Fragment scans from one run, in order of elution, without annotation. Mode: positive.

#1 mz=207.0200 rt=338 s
Peak m/z	norm. int. (%)
115.964	100
116.972	4
124.087	3
133.975	33
148.087	2
156.991	10
165.114	7
165.991	7
166.098	3
184.001	13
207.017	2

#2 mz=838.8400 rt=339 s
Peak m/z	norm. int. (%)
90.977	47
112.142	4
128.869	5
158.964	53
171.009	5
212.055	5
219.074	5
226.951	100
258.015	5
362.926	6
410.784	5
430.911	9
720.854	6

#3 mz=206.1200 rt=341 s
Peak m/z	norm. int. (%)
58.066	3
115.964	100
116.053	3
116.972	3
133.975	33
148.087	2
156.991	10
165.114	5
165.991	7
184.001	12
206.117	5

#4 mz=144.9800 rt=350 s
Peak m/z	norm. int. (%)
62.929	17
103.955	13
121.966	100
144.982	12

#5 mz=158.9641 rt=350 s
Peak m/z	norm. int. (%)
59.061	2
90.977	100
100.076	3

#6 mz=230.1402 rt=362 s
Peak m/z	norm. int. (%)
91.067	3
129.017	2
135.116	2
148.087	20
149.082	9
182.036	3
188.118	3
189.114	13
201.922	3
203.128	3
213.113	3
230.142	100

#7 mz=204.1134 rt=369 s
Peak m/z	norm. int. (%)
72.937	6
90.948	3
113.964	100
121.957	3
131.974	48
154.990	15
163.098	3

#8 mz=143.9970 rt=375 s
Peak m/z	norm. int. (%)
56.965	13
60.958	2
70.013	24
79.018	100
81.014	3
84.960	7
88.023	40
91.028	2
120.024	3
121.966	6
122.019	18

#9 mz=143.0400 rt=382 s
Peak m/z	norm. int. (%)
56.965	9
60.958	3
70.013	23
79.018	100
84.960	7
88.023	39
97.008	2
102.034	2
120.024	13

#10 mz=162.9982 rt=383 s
Peak m/z	norm. int. (%)
80.945	6
82.014	16
84.960	4
100.024	100
113.963	4
116.966	10
118.035	33
121.958	15
122.019	4
122.071	4
123.040	8
138.034	5
139.968	5
139.982	30
140.030	51
140.973	9
141.051	6

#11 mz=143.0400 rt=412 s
Peak m/z	norm. int. (%)
56.965	3
60.987	2
70.013	3
78.997	5
79.018	15
84.960	84
88.023	10
97.008	20
102.013	8
102.970	15
120.024	100
120.981	6
143.040	3

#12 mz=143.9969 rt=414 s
Peak m/z	norm. int. (%)
56.965	4
78.997	3
79.018	12
84.960	100
88.023	7
97.008	12
102.013	3
102.970	20
120.024	42
120.981	8
121.966	3
122.019	65

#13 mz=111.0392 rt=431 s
Peak m/z	norm. int. (%)
55.935	6
56.965	43
60.045	3
68.050	3
70.013	3
70.029	3
70.065	3
70.942	100
70.958	35
79.018	46
83.061	5
87.004	65
88.004	43
88.023	31
88.952	32
88.968	20
89.002	5
93.045	3
96.009	4
97.010	25
98.007	4
106.963	3

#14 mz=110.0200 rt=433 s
Peak m/z	norm. int. (%)
56.965	10
67.055	2
72.937	5
77.999	9
79.018	11
87.004	100
88.004	10
88.023	7
90.947	2
96.009	13
97.010	7
105.003	2

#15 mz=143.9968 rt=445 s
Peak m/z	norm. int. (%)
56.965	3
78.997	3
79.018	9
84.960	100
88.023	6
97.008	12
102.013	3
102.970	20
120.024	38
120.981	6
121.966	3
122.019	70

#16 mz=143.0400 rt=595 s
Peak m/z	norm. int. (%)
56.965	8
60.958	3
70.013	13
72.937	3
78.997	4
79.018	70
84.960	100
88.023	41
97.008	19
102.013	9
102.970	20
120.024	97
120.981	8
143.040	3

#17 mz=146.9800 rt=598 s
Peak m/z	norm. int. (%)
55.935	3
64.928	14
64.955	2
86.956	3
88.953	9
88.969	6
97.008	16
105.954	13
120.024	3
122.019	20
123.023	13
123.964	100
124.015	75
128.950	17
130.008	3
130.029	5
142.026	9
146.981	7

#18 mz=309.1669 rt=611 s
Peak m/z	norm. int. (%)
56.896	3
59.049	4
61.046	3
69.014	4
80.948	4
80.953	4
197.833	4
213.091	4
227.059	6
245.070	34
263.080	22
309.166	100

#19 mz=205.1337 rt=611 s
Peak m/z	norm. int. (%)
72.937	8
90.948	2
103.876	2
110.060	3
113.964	80
116.053	9
131.974	42
141.979	2
149.023	2
154.978	2
154.990	11
163.098	4
164.082	3
177.092	2
205.133	100

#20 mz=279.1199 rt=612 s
Peak m/z	norm. int. (%)
80.948	39
149.023	7
191.104	10
224.215	8
239.088	14
279.120	100

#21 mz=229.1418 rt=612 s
Peak m/z	norm. int. (%)
148.088	4
226.131	4
229.141	100

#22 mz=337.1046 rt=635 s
Peak m/z	norm. int. (%)
69.070	6
72.081	5
83.085	7
121.102	7
218.868	10
272.863	10
337.105	100

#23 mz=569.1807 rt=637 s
Peak m/z	norm. int. (%)
232.809	7
268.849	28
270.865	70
284.844	41
285.802	6
286.860	100
287.859	8
288.874	7
293.882	12
302.856	35
307.862	12
487.127	10
505.568	8

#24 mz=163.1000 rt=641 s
Peak m/z	norm. int. (%)
72.937	10
82.029	4
82.065	5
90.948	4
95.060	3
100.039	2
105.033	100
106.037	4
113.964	40
121.076	3
122.071	18
123.055	5
123.079	5
123.091	3
131.974	19
135.091	4
136.086	6
140.972	4
146.071	4
154.990	4
163.098	99

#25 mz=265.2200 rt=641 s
Peak m/z	norm. int. (%)
50.007	30
55.055	53
57.034	57
57.070	93
69.070	100
81.070	56
85.065	57
93.070	39
95.085	100
97.101	45
107.086	58
109.101	59
119.084	38
121.101	89
123.081	47
123.117	38
133.100	51
135.116	68
140.107	52
149.023	62
149.132	49
202.964	48

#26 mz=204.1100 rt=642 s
Peak m/z	norm. int. (%)
72.937	6
90.948	2
113.964	100
131.974	44
154.990	17

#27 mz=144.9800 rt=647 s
Peak m/z	norm. int. (%)
62.929	18
103.955	12
121.966	100
144.982	14

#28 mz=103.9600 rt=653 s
Peak m/z	norm. int. (%)
58.065	93
60.081	98
62.929	100

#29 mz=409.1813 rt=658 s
Peak m/z	norm. int. (%)
50.958	5
57.070	100
60.018	6
100.076	7
116.053	45
143.082	8
151.839	6
156.138	39
172.115	64
316.098	7
381.924	8
401.475	7

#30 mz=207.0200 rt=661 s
Peak m/z	norm. int. (%)
115.964	100
116.972	4
133.975	31
148.087	2
156.991	10
165.114	6
165.991	6
166.097	2
184.001	12
207.018	2

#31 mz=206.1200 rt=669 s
Peak m/z	norm. int. (%)
58.065	5
113.964	4
115.964	100
116.053	3
116.972	4
123.044	2
124.087	2
133.974	35
148.086	2
156.991	10
164.118	2
165.113	6
165.991	7
184.001	13

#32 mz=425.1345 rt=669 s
Peak m/z	norm. int. (%)
64.978	6
76.037	5
90.977	45
134.899	5
264.177	7
343.133	33
357.146	100
358.148	8
371.307	6

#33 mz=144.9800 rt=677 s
Peak m/z	norm. int. (%)
62.929	16
103.955	11
121.966	100
144.982	14

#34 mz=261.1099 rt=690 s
Peak m/z	norm. int. (%)
90.977	25
157.960	16
261.108	100

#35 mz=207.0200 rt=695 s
Peak m/z	norm. int. (%)
115.964	100
116.973	4
133.974	34
148.087	2
156.991	10
165.113	6
165.991	6
166.097	2
184.001	11
207.017	3

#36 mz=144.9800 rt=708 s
Peak m/z	norm. int. (%)
62.929	17
103.955	11
121.966	100
144.982	13

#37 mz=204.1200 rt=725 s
Peak m/z	norm. int. (%)
113.964	100
121.076	4
122.071	17
131.974	53
146.892	3
154.991	18
159.124	3
162.103	15
163.086	8
163.098	24
164.081	4
164.094	4
176.118	3
186.103	3
187.098	10
187.123	3

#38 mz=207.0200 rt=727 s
Peak m/z	norm. int. (%)
115.964	100
116.973	3
133.975	34
148.086	2
156.991	11
165.113	6
165.991	7
184.002	12
207.017	3

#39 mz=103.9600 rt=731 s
Peak m/z	norm. int. (%)
59.061	100
60.064	31
60.081	34
62.929	51
74.097	38
75.100	37

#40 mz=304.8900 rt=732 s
Peak m/z	norm. int. (%)
79.028	3
80.050	5
90.977	100
126.961	3
170.030	15
206.824	4
223.071	4
234.779	3
251.910	4
297.215	3

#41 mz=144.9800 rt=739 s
Peak m/z	norm. int. (%)
62.929	19
103.956	11
121.966	100
144.982	13

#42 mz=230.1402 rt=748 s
Peak m/z	norm. int. (%)
58.066	7
67.995	3
98.055	3
118.949	14
137.967	3
148.087	19
149.071	4
165.963	6
188.118	4
189.114	15
206.973	3
230.142	100

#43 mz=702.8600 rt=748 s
Peak m/z	norm. int. (%)
90.977	70
158.964	77
178.002	8
226.952	100
527.420	7
652.533	7

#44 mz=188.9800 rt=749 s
Peak m/z	norm. int. (%)
104.008	6
106.904	42
107.061	26
118.950	23
119.957	7
120.965	23
121.076	5
121.973	6
122.965	7
123.964	29
136.960	7
145.981	5
147.054	6
147.067	5
147.092	23
147.931	20
148.087	59
149.071	20
149.082	5
165.962	7
172.087	100
173.083	7

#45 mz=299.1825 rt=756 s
Peak m/z	norm. int. (%)
51.937	1
64.978	2
90.977	3
162.998	10
253.177	4
299.183	100

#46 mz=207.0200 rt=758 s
Peak m/z	norm. int. (%)
115.964	100
116.973	4
133.975	33
148.087	3
156.991	11
165.113	6
165.991	7
166.098	2
184.001	12
207.018	2

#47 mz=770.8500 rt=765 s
Peak m/z	norm. int. (%)
90.977	43
158.964	59
226.951	100
257.309	8
306.796	10
411.899	8
427.373	7

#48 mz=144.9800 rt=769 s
Peak m/z	norm. int. (%)
62.929	18
103.955	11
121.966	100
144.982	13

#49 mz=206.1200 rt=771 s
Peak m/z	norm. int. (%)
58.066	2
115.964	100
116.053	3
116.972	4
133.974	31
156.991	11
164.119	2
165.113	5
165.991	8
184.001	12
206.118	4

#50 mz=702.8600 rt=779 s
Peak m/z	norm. int. (%)
79.114	3
90.977	64
120.860	4
158.964	68
193.858	3
226.952	100
362.927	8

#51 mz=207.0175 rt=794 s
Peak m/z	norm. int. (%)
115.964	100
116.973	4
124.087	3
133.974	34
148.087	2
156.991	10
165.113	7
165.991	7
166.097	3
184.001	12
207.017	3

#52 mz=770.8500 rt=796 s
Peak m/z	norm. int. (%)
62.937	4
65.994	3
67.075	3
90.976	51
158.964	60
226.951	100
278.855	4
294.938	5
350.880	5
362.927	9
720.585	4
720.731	5
742.938	4

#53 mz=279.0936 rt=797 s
Peak m/z	norm. int. (%)
90.977	9
145.155	6
219.057	31
279.093	100

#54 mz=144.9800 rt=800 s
Peak m/z	norm. int. (%)
62.929	18
103.955	12
121.966	100
144.982	12

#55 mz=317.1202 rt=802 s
Peak m/z	norm. int. (%)
90.977	12
191.051	6
201.127	5
317.119	100

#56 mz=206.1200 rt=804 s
Peak m/z	norm. int. (%)
58.066	3
115.964	100
116.053	3
116.972	4
133.975	42
156.991	12
164.118	2
165.113	5
165.991	8
184.001	15
206.118	5

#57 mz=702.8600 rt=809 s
Peak m/z	norm. int. (%)
90.977	62
93.937	2
158.964	69
226.951	100
294.938	5
362.926	10
546.485	4
643.873	4

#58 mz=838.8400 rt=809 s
Peak m/z	norm. int. (%)
72.932	5
90.977	42
126.899	6
141.128	6
158.964	61
226.952	100
362.927	13
430.911	10
478.297	8
642.420	7

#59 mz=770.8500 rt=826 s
Peak m/z	norm. int. (%)
90.977	56
158.964	64
226.951	100
294.937	7
362.926	14

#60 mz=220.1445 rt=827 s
Peak m/z	norm. int. (%)
59.061	18
109.076	18
124.087	14
135.091	12
136.087	20
137.107	15
156.970	20
160.086	13
161.082	14
161.107	30
162.066	12
162.103	33
163.086	12
177.113	18
178.095	23
178.110	22
178.133	32
179.080	15
179.093	14
179.130	16
203.093	12
220.142	100

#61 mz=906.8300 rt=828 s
Peak m/z	norm. int. (%)
90.977	40
158.964	51
226.951	100
294.937	4
362.925	13
430.914	8

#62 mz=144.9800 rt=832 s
Peak m/z	norm. int. (%)
62.929	18
103.956	12
121.966	100
144.982	12

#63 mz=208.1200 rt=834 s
Peak m/z	norm. int. (%)
115.964	37
116.961	4
116.968	5
117.959	100
118.967	4
133.975	12
134.972	2
135.970	35
149.082	2
156.991	3
158.986	11
165.113	2
166.097	3
167.986	8
184.001	3
185.005	2
185.997	13

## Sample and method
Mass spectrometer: Q Exactive
Run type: blank
Method: C18 RP-UHPLC positive, Q Exactive
Study: cheese cultures - Jan 2018
Repository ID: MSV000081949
